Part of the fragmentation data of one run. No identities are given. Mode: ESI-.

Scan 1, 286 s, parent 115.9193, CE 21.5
mz: 99.9243; RelativeIntensity: 9.8 / mz: 115.9193; RelativeIntensity: 100.0

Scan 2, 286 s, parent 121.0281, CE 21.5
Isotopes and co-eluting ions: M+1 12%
mz: 70.9549; RelativeIntensity: 17.3 / mz: 70.9591; RelativeIntensity: 8.2 / mz: 84.1171; RelativeIntensity: 3.1
mz: 121.0281; RelativeIntensity: 100.0

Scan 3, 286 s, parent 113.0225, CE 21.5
mz: 68.9942; RelativeIntensity: 100.0

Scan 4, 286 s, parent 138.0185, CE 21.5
mz: 56.6333; RelativeIntensity: 7.1 / mz: 67.4886; RelativeIntensity: 6.7 / mz: 71.2212; RelativeIntensity: 15.9
mz: 71.2257; RelativeIntensity: 26.0 / mz: 73.8048; RelativeIntensity: 6.8 / mz: 108.0197; RelativeIntensity: 10.2
mz: 138.0184; RelativeIntensity: 100.0

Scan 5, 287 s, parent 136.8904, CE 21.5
mz: 93.0330; RelativeIntensity: 6.5 / mz: 93.0438; RelativeIntensity: 6.2 / mz: 136.8904; RelativeIntensity: 100.0

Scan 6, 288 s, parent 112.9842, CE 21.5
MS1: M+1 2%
mz: 68.9942; RelativeIntensity: 100.0 / mz: 112.9842; RelativeIntensity: 9.6

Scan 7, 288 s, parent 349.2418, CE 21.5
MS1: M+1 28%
mz: 83.9184; RelativeIntensity: 2.8 / mz: 133.0560; RelativeIntensity: 3.5 / mz: 189.1554; RelativeIntensity: 3.0
mz: 340.7529; RelativeIntensity: 3.4 / mz: 349.2419; RelativeIntensity: 100.0

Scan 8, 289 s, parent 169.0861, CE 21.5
mz: 52.9032; RelativeIntensity: 7.0 / mz: 100.8958; RelativeIntensity: 7.3 / mz: 112.0002; RelativeIntensity: 8.0
mz: 125.0958; RelativeIntensity: 100.0 / mz: 169.0858; RelativeIntensity: 32.4

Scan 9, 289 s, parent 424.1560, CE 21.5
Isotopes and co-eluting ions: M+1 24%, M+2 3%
mz: 53.9791; RelativeIntensity: 2.1 / mz: 71.8900; RelativeIntensity: 2.7 / mz: 93.0564; RelativeIntensity: 2.7
mz: 99.9243; RelativeIntensity: 70.1 / mz: 100.9321; RelativeIntensity: 21.4 / mz: 115.9193; RelativeIntensity: 41.2
mz: 144.9222; RelativeIntensity: 44.3 / mz: 235.7475; RelativeIntensity: 2.6 / mz: 282.0573; RelativeIntensity: 2.4
mz: 379.1582; RelativeIntensity: 100.0 / mz: 393.1369; RelativeIntensity: 2.6 / mz: 398.1350; RelativeIntensity: 2.4

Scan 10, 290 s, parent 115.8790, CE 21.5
mz: 99.9242; RelativeIntensity: 100.0 / mz: 115.8782; RelativeIntensity: 6.0

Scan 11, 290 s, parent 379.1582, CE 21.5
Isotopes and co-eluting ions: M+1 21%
mz: 58.0481; RelativeIntensity: 0.9 / mz: 77.0292; RelativeIntensity: 0.9 / mz: 97.9304; RelativeIntensity: 1.0
mz: 99.9242; RelativeIntensity: 9.0 / mz: 115.9191; RelativeIntensity: 2.9 / mz: 116.9270; RelativeIntensity: 9.2
mz: 191.2287; RelativeIntensity: 1.0 / mz: 335.1687; RelativeIntensity: 2.6 / mz: 361.1498; RelativeIntensity: 2.5
mz: 368.7976; RelativeIntensity: 1.1 / mz: 375.1256; RelativeIntensity: 2.0 / mz: 379.1582; RelativeIntensity: 100.0

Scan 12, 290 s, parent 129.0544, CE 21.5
mz: 80.9905; RelativeIntensity: 74.1 / mz: 84.9370; RelativeIntensity: 85.3 / mz: 85.0278; RelativeIntensity: 88.9
mz: 129.0539; RelativeIntensity: 100.0

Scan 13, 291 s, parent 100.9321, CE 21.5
mz: 83.9295; RelativeIntensity: 0.6 / mz: 100.9321; RelativeIntensity: 100.0

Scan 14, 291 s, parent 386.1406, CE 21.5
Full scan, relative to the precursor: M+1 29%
mz: 99.9244; RelativeIntensity: 38.2 / mz: 115.9192; RelativeIntensity: 41.2 / mz: 135.9462; RelativeIntensity: 12.0
mz: 144.9219; RelativeIntensity: 44.0 / mz: 164.0340; RelativeIntensity: 12.4 / mz: 249.0236; RelativeIntensity: 11.1
mz: 264.1477; RelativeIntensity: 11.4 / mz: 332.9658; RelativeIntensity: 14.5 / mz: 341.1422; RelativeIntensity: 100.0
mz: 342.9709; RelativeIntensity: 13.5

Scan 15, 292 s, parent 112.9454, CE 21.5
mz: 68.9942; RelativeIntensity: 100.0

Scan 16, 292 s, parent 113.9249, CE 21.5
mz: 55.0382; RelativeIntensity: 1.4 / mz: 68.9942; RelativeIntensity: 38.3 / mz: 69.9976; RelativeIntensity: 35.3
mz: 73.9749; RelativeIntensity: 1.6 / mz: 77.0202; RelativeIntensity: 1.6 / mz: 97.9298; RelativeIntensity: 12.9
mz: 113.9248; RelativeIntensity: 100.0

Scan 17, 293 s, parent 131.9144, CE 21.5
mz: 69.9118; RelativeIntensity: 7.2 / mz: 69.9162; RelativeIntensity: 5.8 / mz: 99.9244; RelativeIntensity: 14.0
mz: 100.9319; RelativeIntensity: 3.2 / mz: 115.9193; RelativeIntensity: 100.0

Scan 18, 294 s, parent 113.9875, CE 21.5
mz: 68.9942; RelativeIntensity: 100.0 / mz: 69.9976; RelativeIntensity: 91.4 / mz: 97.9298; RelativeIntensity: 29.4
mz: 113.9877; RelativeIntensity: 18.2

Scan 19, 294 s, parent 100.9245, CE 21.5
mz: 70.9178; RelativeIntensity: 5.5 / mz: 83.9291; RelativeIntensity: 1.6 / mz: 89.8627; RelativeIntensity: 1.1
mz: 100.9245; RelativeIntensity: 100.0

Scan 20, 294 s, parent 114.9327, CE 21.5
mz: 68.9942; RelativeIntensity: 21.0 / mz: 69.1020; RelativeIntensity: 20.8 / mz: 94.9768; RelativeIntensity: 2.2
mz: 97.9299; RelativeIntensity: 9.6 / mz: 99.9243; RelativeIntensity: 78.6 / mz: 114.9327; RelativeIntensity: 100.0

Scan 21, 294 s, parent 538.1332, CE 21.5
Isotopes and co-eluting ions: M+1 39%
mz: 67.9783; RelativeIntensity: 16.6 / mz: 79.0818; RelativeIntensity: 15.7 / mz: 99.9241; RelativeIntensity: 99.8
mz: 145.8444; RelativeIntensity: 14.4 / mz: 199.8504; RelativeIntensity: 61.7 / mz: 200.8583; RelativeIntensity: 100.0
mz: 213.0509; RelativeIntensity: 15.3 / mz: 252.2291; RelativeIntensity: 16.8 / mz: 378.1856; RelativeIntensity: 16.8
mz: 379.1561; RelativeIntensity: 33.4

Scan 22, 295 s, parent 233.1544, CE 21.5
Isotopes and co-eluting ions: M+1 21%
mz: 60.8949; RelativeIntensity: 1.2 / mz: 79.9357; RelativeIntensity: 1.3 / mz: 83.0488; RelativeIntensity: 2.2
mz: 233.1543; RelativeIntensity: 100.0

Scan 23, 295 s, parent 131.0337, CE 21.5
mz: 85.0645; RelativeIntensity: 10.9 / mz: 87.0436; RelativeIntensity: 21.6 / mz: 98.9384; RelativeIntensity: 10.5
mz: 99.9243; RelativeIntensity: 59.1 / mz: 113.0235; RelativeIntensity: 7.7 / mz: 113.9247; RelativeIntensity: 100.0

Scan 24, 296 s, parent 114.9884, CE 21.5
mz: 68.9942; RelativeIntensity: 17.0 / mz: 97.9299; RelativeIntensity: 8.9 / mz: 99.9243; RelativeIntensity: 100.0
mz: 114.9880; RelativeIntensity: 2.3

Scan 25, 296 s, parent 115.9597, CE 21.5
mz: 99.9243; RelativeIntensity: 100.0 / mz: 115.9557; RelativeIntensity: 4.5

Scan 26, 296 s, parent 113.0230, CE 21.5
mz: 68.9942; RelativeIntensity: 100.0

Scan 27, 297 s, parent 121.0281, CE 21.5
mz: 67.9646; RelativeIntensity: 3.1 / mz: 71.0787; RelativeIntensity: 13.1 / mz: 121.0282; RelativeIntensity: 100.0

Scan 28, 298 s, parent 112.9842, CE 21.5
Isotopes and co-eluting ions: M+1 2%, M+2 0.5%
mz: 68.9942; RelativeIntensity: 100.0 / mz: 70.5679; RelativeIntensity: 2.4 / mz: 112.9842; RelativeIntensity: 9.7

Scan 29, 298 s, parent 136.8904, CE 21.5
mz: 55.9489; RelativeIntensity: 2.4 / mz: 93.0332; RelativeIntensity: 6.7 / mz: 93.0447; RelativeIntensity: 3.0
mz: 94.0658; RelativeIntensity: 2.9 / mz: 136.8904; RelativeIntensity: 100.0

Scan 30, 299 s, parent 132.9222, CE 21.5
mz: 70.9143; RelativeIntensity: 2.6 / mz: 100.9320; RelativeIntensity: 5.9 / mz: 115.9193; RelativeIntensity: 100.0
mz: 116.9195; RelativeIntensity: 4.1 / mz: 132.9222; RelativeIntensity: 20.3

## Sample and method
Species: Solanum lycopersicum
Acquired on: Thermo Q Exactive Plus Orbitrap
Run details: treatment: hypoxia (48 h waterlogging); extract: isopropanol/chloroform/methanol lipid extraction; method: C30 reversed phase, negative mode; material: roots; strain: Moneymaker; chromatography: Reversed phase; Thermo Accucore C30 (150 x 2.1mm,2.6um)
Data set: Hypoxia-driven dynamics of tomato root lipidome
